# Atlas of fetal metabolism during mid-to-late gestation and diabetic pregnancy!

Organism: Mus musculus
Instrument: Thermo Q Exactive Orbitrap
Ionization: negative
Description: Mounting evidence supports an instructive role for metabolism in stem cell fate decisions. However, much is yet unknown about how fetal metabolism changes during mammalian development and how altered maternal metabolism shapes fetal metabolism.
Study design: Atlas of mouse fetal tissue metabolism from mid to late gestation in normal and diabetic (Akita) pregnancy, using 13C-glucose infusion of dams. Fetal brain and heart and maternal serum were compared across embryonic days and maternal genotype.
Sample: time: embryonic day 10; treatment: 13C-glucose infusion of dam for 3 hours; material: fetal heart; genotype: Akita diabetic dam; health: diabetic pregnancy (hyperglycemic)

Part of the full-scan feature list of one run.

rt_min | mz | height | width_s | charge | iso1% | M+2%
17.07 | 348.875 | 2.4e4 | 47 | - | - | -
17.07 | 320.835 | 2.1e4 | 33 | - | - | -
17.07 | 266.011 | 1.7e4 | 72 | - | - | -
17.07 | 184.983 | 1.6e4 | 22 | - | - | -
17.07 | 196.984 | 1.4e4 | 14 | - | - | -
17.07 | 398.837 | 1.1e4 | 14 | - | - | -
17.13 | 172.917 | 6.3e4 | 58 | - | - | -
17.13 | 210.926 | 3.7e4 | 47 | - | - | -
17.13 | 156.939 | 3.6e4 | 47 | - | - | -
17.13 | 426.796 | 2.6e4 | 29 | - | - | -
17.13 | 158.908 | 2.2e4 | 47 | - | - | -
17.13 | 308.882 | 2.0e4 | 54 | - | - | -
17.13 | 442.831 | 1.4e4 | 87 | - | - | -
17.13 | 140.968 | 1.2e4 | 22 | - | - | -
17.13 | 458.805 | 1.1e4 | 26 | - | - | -
17.19 | 238.889 | 6.6e4 | 69 | - | - | -
17.19 | 344.853 | 5.1e4 | 47 | - | - | -
17.19 | 270.893 | 4.1e4 | 116 | - | - | -
17.19 | 240.890 | 3.3e4 | 55 | - | - | -
17.19 | 174.918 | 3.0e4 | 47 | - | - | -
17.19 | 304.861 | 2.9e4 | 58 | - | - | -
17.19 | 280.883 | 2.5e4 | 51 | - | - | -
17.19 | 322.871 | 2.2e4 | 66 | - | - | -
17.19 | 450.816 | 2.0e4 | 66 | - | - | -
17.19 | 393.957 | 1.6e4 | 44 | - | - | -
17.19 | 434.842 | 1.5e4 | 73 | - | - | -
17.19 | 346.855 | 1.3e4 | 40 | - | - | -
17.19 | 382.863 | 1.3e4 | 44 | - | - | -
17.19 | 476.817 | 1.2e4 | 40 | - | - | -
17.19 | 157.909 | 1.2e4 | 65 | - | - | -
17.19 | 464.810 | 1.2e4 | 40 | - | - | -
17.26 | 297.153 | 2.3e4 | 265 | - | - | -
17.26 | 370.853 | 2.3e4 | 191 | - | - | -
17.26 | 358.848 | 1.8e4 | 69 | - | - | -
17.26 | 250.919 | 1.8e4 | 94 | - | - | -
17.26 | 146.965 | 1.7e4 | 58 | - | - | -
17.26 | 292.875 | 1.5e4 | 76 | - | - | -
17.26 | 368.869 | 1.4e4 | 51 | - | - | -
17.26 | 386.848 | 1.3e4 | 51 | - | - | -
17.26 | 352.842 | 1.3e4 | 116 | - | - | -
17.31 | 394.849 | 2.2e4 | 94 | - | - | -
17.31 | 392.835 | 2.1e4 | 62 | - | - | -
17.31 | 327.985 | 1.7e4 | 73 | - | - | -
17.31 | 292.909 | 1.3e4 | 163 | - | - | -
17.31 | 240.922 | 1.2e4 | 66 | - | - | -
17.38 | 266.930 | 3.8e4 | 265 | - | - | -
17.38 | 316.893 | 1.9e4 | 268 | - | - | -
17.38 | 182.944 | 1.5e4 | 14 | - | - | -
17.44 | 224.915 | 4.6e4 | 141 | - | - | -
17.44 | 312.902 | 3.3e4 | 264 | - | - | -
17.44 | 312.915 | 3.3e4 | 69 | - | - | -
17.44 | 342.873 | 2.2e4 | 177 | - | - | -
17.44 | 438.862 | 1.1e4 | 109 | - | - | -
17.50 | 200.957 | 9.2e4 | 334 | - | - | -
17.50 | 328.879 | 5.4e4 | 141 | - | - | -
17.50 | 264.909 | 2.4e4 | 94 | - | - | -
17.50 | 272.922 | 2.3e4 | 62 | - | - | -
17.50 | 300.917 | 2.3e4 | 219 | - | - | -
17.50 | 536.784 | 1.1e4 | 76 | - | - | -
17.56 | 183.030 | 5.3e4 | 73 | - | - | -
17.62 | 194.905 | 2.5e5 | 15 | - | - | -
17.62 | 117.928 | 6.0e4 | 22 | - | - | -
17.62 | 105.935 | 4.0e4 | 18 | - | - | -
17.62 | 154.946 | 3.0e4 | 55 | - | - | -
17.62 | 288.887 | 3.0e4 | 173 | - | - | -
17.62 | 178.903 | 1.6e4 | 123 | - | - | -
17.62 | 460.844 | 1.6e4 | 80 | - | - | -
17.68 | 352.895 | 2.3e4 | 285 | - | - | -
17.68 | 136.961 | 2.0e4 | 299 | - | - | -
17.74 | 158.943 | 4.8e4 | 257 | - | - | -
17.74 | 426.855 | 1.4e4 | 120 | - | - | -
17.74 | 320.866 | 1.2e4 | 25 | - | - | -
17.80 | 246.930 | 8.5e4 | 344 | - | - | -
17.80 | 182.935 | 6.3e4 | 18 | - | - | -
17.80 | 234.945 | 4.7e4 | 334 | - | - | -
17.80 | 260.924 | 2.5e4 | 292 | - | - | -
17.80 | 185.027 | 2.1e4 | 166 | - | - | -
17.80 | 184.932 | 2.1e4 | 18 | - | - | -
17.80 | 286.923 | 1.1e4 | 65 | - | - | -
17.86 | 182.931 | 8.6e4 | 72 | - | - | -
17.86 | 182.999 | 3.2e4 | 40 | - | - | -
17.86 | 258.892 | 1.6e4 | 254 | - | - | -
17.86 | 520.809 | 1.5e4 | 295 | - | - | -
17.92 | 182.956 | 8.5e4 | 144 | - | - | -
17.92 | 262.908 | 4.9e4 | 337 | - | - | -
17.92 | 376.861 | 4.6e4 | 350 | - | - | -
17.92 | 182.899 | 4.2e4 | 18 | - | - | -
17.92 | 206.937 | 2.3e4 | 340 | - | - | -
17.92 | 224.948 | 1.5e4 | 326 | - | - | -
17.92 | 184.926 | 1.2e4 | 54 | - | - | -
17.92 | 94.983 | 1.1e4 | 44 | - | - | -
17.98 | 306.898 | 3.6e4 | 341 | - | - | -
17.98 | 182.947 | 2.7e4 | 58 | - | - | -
17.98 | 300.905 | 2.2e4 | 337 | - | - | -
18.04 | 118.951 | 3.1e4 | 324 | - | - | -
18.04 | 247.931 | 1.3e4 | 334 | - | - | -
18.10 | 420.851 | 1.3e4 | 166 | - | - | -
18.17 | 325.185 | 3.2e4 | 279 | - | - | -
18.17 | 377.983 | 2.3e4 | 98 | - | - | -
18.17 | 96.959 | 1.6e4 | 355 | - | - | -
18.17 | 356.867 | 1.1e4 | 65 | - | - | -
18.22 | 182.938 | 8.6e4 | 29 | - | - | -
18.22 | 299.888 | 1.4e4 | 215 | - | - | -
18.28 | 248.928 | 1.5e4 | 334 | - | - | -
18.28 | 195.905 | 1.5e4 | 47 | - | - | -
18.28 | 430.873 | 1.3e4 | 263 | - | - | -
18.28 | 280.874 | 1.2e4 | 257 | - | - | -
18.34 | 311.169 | 4.3e4 | 310 | - | - | -
18.34 | 189.958 | 1.8e4 | 205 | - | - | -
18.34 | 118.008 | 1.5e4 | 331 | - | - | -
18.34 | 258.948 | 1.4e4 | 320 | - | - | -
18.34 | 138.987 | 1.1e4 | 247 | - | - | -
18.40 | 182.900 | 3.3e4 | 54 | - | - | -
18.40 | 255.919 | 3.0e4 | 316 | - | - | -
18.40 | 320.891 | 2.3e4 | 209 | - | - | -
18.40 | 320.865 | 1.1e4 | 143 | - | - | -
18.52 | 247.912 | 1.3e4 | 142 | - | - | -
18.59 | 182.956 | 8.6e4 | 83 | - | - | -
18.59 | 182.988 | 6.3e4 | 47 | - | - | -
18.59 | 169.086 | 1.4e4 | 130 | - | - | -
18.59 | 287.880 | 1.4e4 | 202 | - | - | -
18.59 | 294.924 | 1.1e4 | 320 | - | - | -
18.64 | 354.879 | 8.1e4 | 347 | - | - | -
18.64 | 154.946 | 3.7e4 | 115 | - | - | -
18.70 | 183.029 | 6.7e4 | 119 | - | - | -
18.77 | 182.935 | 7.1e4 | 33 | - | - | -
18.77 | 176.941 | 4.4e4 | 326 | - | - | -
18.77 | 183.000 | 2.0e4 | 22 | - | - | -
18.77 | 333.896 | 1.2e4 | 272 | - | - | -
18.82 | 394.860 | 2.2e4 | 298 | - | - | -
18.89 | 182.956 | 8.2e4 | 68 | - | - | -
18.89 | 336.868 | 4.7e4 | 357 | - | - | -
18.89 | 174.946 | 1.3e4 | 305 | - | - | -
18.95 | 78.958 | 2.8e4 | 348 | - | - | -
18.95 | 234.926 | 1.3e4 | 305 | - | - | -
19.01 | 182.937 | 9.0e4 | 29 | - | - | -
19.01 | 294.912 | 5.4e4 | 326 | - | - | -
19.01 | 184.934 | 2.9e4 | 87 | - | - | -
19.01 | 94.969 | 1.4e4 | 58 | - | - | -
19.01 | 227.916 | 1.3e4 | 215 | - | - | -
19.01 | 492.835 | 1.1e4 | 256 | - | - | -
19.07 | 182.897 | 7.1e4 | 54 | - | - | -
19.07 | 196.928 | 1.1e4 | 274 | - | - | -
19.13 | 182.931 | 4.8e4 | 18 | - | - | -
19.13 | 178.975 | 3.7e4 | 334 | - | - | -
19.13 | 254.931 | 3.2e4 | 309 | - | - | -
19.13 | 184.952 | 2.7e4 | 105 | - | - | -
19.13 | 192.919 | 2.5e4 | 330 | - | - | -
19.19 | 182.988 | 6.7e4 | 29 | - | - | -
19.31 | 314.886 | 1.3e5 | 343 | - | - | -
19.31 | 182.946 | 2.9e4 | 43 | - | - | -
19.31 | 234.933 | 2.9e4 | 347 | - | - | -
19.37 | 136.949 | 2.3e4 | 312 | - | - | -
19.37 | 197.957 | 1.1e4 | 184 | - | - | -
19.43 | 332.897 | 5.8e4 | 336 | - | - | -
19.43 | 182.900 | 2.3e4 | 22 | - | - | -
19.43 | 330.860 | 1.6e4 | 364 | - | - | -
19.49 | 152.926 | 1.9e4 | 319 | - | - | -
19.61 | 134.985 | 8.4e4 | 205 | - | - | -
19.67 | 182.931 | 5.8e4 | 50 | - | - | -
19.67 | 276.926 | 2.8e4 | 276 | - | - | -
19.73 | 194.952 | 1.8e5 | 330 | - | - | -
19.73 | 330.922 | 2.5e4 | 328 | - | - | -
19.73 | 322.862 | 1.4e4 | 319 | - | - | -
19.79 | 237.134 | 1.8e4 | 407 | - | - | -
19.79 | 271.908 | 1.4e4 | 215 | - | - | -
19.79 | 184.926 | 1.3e4 | 85 | - | - | -
19.79 | 436.867 | 1.1e4 | 276 | - | - | -
19.79 | 525.973 | 1.1e4 | 109 | - | - | -
19.90 | 182.999 | 3.4e4 | 32 | - | - | -
19.97 | 183.029 | 6.2e4 | 28 | - | - | -
19.97 | 296.883 | 2.5e4 | 261 | - | - | -
20.08 | 254.919 | 2.3e5 | 340 | - | - | -
20.08 | 182.955 | 8.6e4 | 161 | - | - | -
20.08 | 184.935 | 2.8e4 | 49 | - | - | -
20.08 | 315.886 | 2.4e4 | 325 | - | - | -
20.08 | 231.915 | 1.5e4 | 198 | - | - | -
20.08 | 355.878 | 1.5e4 | 336 | - | - | -
20.14 | 117.040 | 2.2e4 | 344 | - | - | -
20.20 | 182.944 | 1.3e4 | 32 | - | - | -
20.26 | 120.971 | 2.0e5 | 380 | - | - | -
20.26 | 182.938 | 8.9e4 | 21 | - | - | -
20.26 | 181.958 | 1.7e4 | 337 | - | - | -
20.32 | 141.965 | 2.4e4 | 337 | - | - | -
20.32 | 498.828 | 1.3e4 | 287 | - | - | -
20.32 | 318.858 | 1.2e4 | 247 | - | - | -
20.37 | 276.902 | 3.1e4 | 330 | - | - | -
20.37 | 330.914 | 1.3e4 | 284 | - | - | -
20.49 | 292.917 | 2.8e4 | 283 | - | - | -
20.49 | 165.943 | 2.2e4 | 330 | - | - | -
20.55 | 328.888 | 2.6e4 | 290 | - | - | -
20.55 | 174.967 | 1.3e4 | 247 | - | - | -
20.61 | 182.956 | 9.9e4 | 188 | - | - | -
20.61 | 256.916 | 2.2e4 | 298 | - | - | -
20.67 | 188.954 | 3.7e4 | 300 | - | - | -
20.67 | 156.948 | 1.3e4 | 298 | - | - | -
20.67 | 286.013 | 1.1e4 | 193 | - | - | -
20.79 | 252.944 | 3.8e4 | 311 | - | - | -
20.79 | 184.989 | 3.0e4 | 88 | - | - | -
20.79 | 182.925 | 1.3e4 | 35 | - | - | -
